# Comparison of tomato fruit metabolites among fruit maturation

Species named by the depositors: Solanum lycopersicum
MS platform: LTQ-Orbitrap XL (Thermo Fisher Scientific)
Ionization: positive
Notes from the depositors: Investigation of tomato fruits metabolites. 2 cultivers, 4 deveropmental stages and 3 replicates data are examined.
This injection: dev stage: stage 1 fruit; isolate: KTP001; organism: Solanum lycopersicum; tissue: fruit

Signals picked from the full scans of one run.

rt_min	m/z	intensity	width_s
25.97	578.186	6.6e4	12
25.97	1034.659	6.3e4	8
25.97	551.768	5.4e4	9
25.97	190.100	4.9e4	20
25.97	307.102	4.0e4	17
25.97	504.226	4.0e4	16
25.99	578.429	2.4e5	13
25.99	223.060	1.8e5	12
25.99	578.450	1.3e5	5
25.99	1034.611	1.3e5	13
25.99	560.258	1.2e5	10
25.99	577.882	1.1e5	5
25.99	577.897	9.9e4	16
25.99	190.054	9.9e4	19
25.99	190.070	9.4e4	22
25.99	1034.480	8.7e4	10
25.99	578.321	8.6e4	10
25.99	190.039	8.1e4	20
25.99	690.038	8.1e4	6
25.99	352.846	8.0e4	8
25.99	416.333	7.6e4	9
25.99	577.916	7.5e4	13
25.99	190.066	7.2e4	25
25.99	537.260	7.2e4	10
25.99	529.759	7.1e4	10
25.99	258.890	5.9e4	13
25.99	190.097	5.7e4	23
25.99	658.144	5.2e4	15
25.99	457.172	4.9e4	8
25.99	526.256	4.6e4	10
25.99	579.361	4.6e4	12
25.99	190.106	4.1e4	19
25.99	199.381	3.3e4	23
26.02	578.388	2.9e5	6
26.02	199.300	1.5e5	20
26.02	1034.596	1.5e5	16
26.02	1034.498	1.4e5	12
26.02	199.297	1.1e5	16
26.02	295.110	1.1e5	13
26.02	190.061	1.1e5	19
26.02	577.948	8.8e4	9
26.02	371.736	8.7e4	12
26.02	190.069	8.5e4	23
26.02	1035.518	8.1e4	8
26.02	190.048	7.9e4	25
26.02	472.246	7.9e4	20
26.02	190.036	7.8e4	19
26.02	577.808	7.4e4	9
26.02	416.364	6.7e4	12
26.02	190.028	6.7e4	19
26.02	198.499	6.5e4	13
26.02	190.089	6.3e4	20
26.02	190.092	6.0e4	20
26.02	190.021	5.0e4	23
26.02	199.292	4.7e4	19
26.02	457.038	4.7e4	19
26.02	325.095	4.6e4	16
26.02	241.063	4.5e4	17
26.02	199.316	4.5e4	14
26.02	199.218	4.3e4	16
26.02	198.492	4.2e4	19
26.02	190.009	4.1e4	19
26.02	309.989	3.7e4	25
26.02	140.503	3.5e4	15
26.04	578.377	2.4e5	11
26.04	1059.055	1.2e5	12
26.04	577.798	8.5e4	10
26.04	577.935	7.9e4	25
26.04	198.496	7.6e4	14
26.04	577.843	6.7e4	12
26.04	680.034	6.0e4	27
26.04	325.101	4.7e4	6
26.04	545.758	4.4e4	13
26.04	190.103	4.3e4	22
26.04	335.789	3.9e4	13
26.06	1050.051	1.3e5	8
26.06	577.637	1.2e5	6
26.06	199.302	1.2e5	20
26.06	578.356	9.7e4	8
26.06	577.710	7.7e4	11
26.06	416.336	5.7e4	8
26.06	346.956	4.6e4	25
26.06	271.074	3.4e4	10
26.06	199.314	3.3e4	24
26.08	381.035	1.1e5	96
26.08	577.775	8.9e4	7
26.08	900.496	7.9e4	10
26.08	577.867	6.8e4	22
26.08	575.254	4.8e4	10
26.08	262.165	3.8e4	68
26.08	541.791	3.7e4	14
26.08	285.170	3.5e4	37
26.11	903.497	2.4e5	11
26.11	561.256	1.9e5	12
26.11	1092.557	1.4e5	13
26.11	327.083	1.1e5	20
26.11	1082.574	8.6e4	8
26.11	122.399	7.7e4	12
26.11	545.256	7.6e4	14
26.11	198.502	4.1e4	20
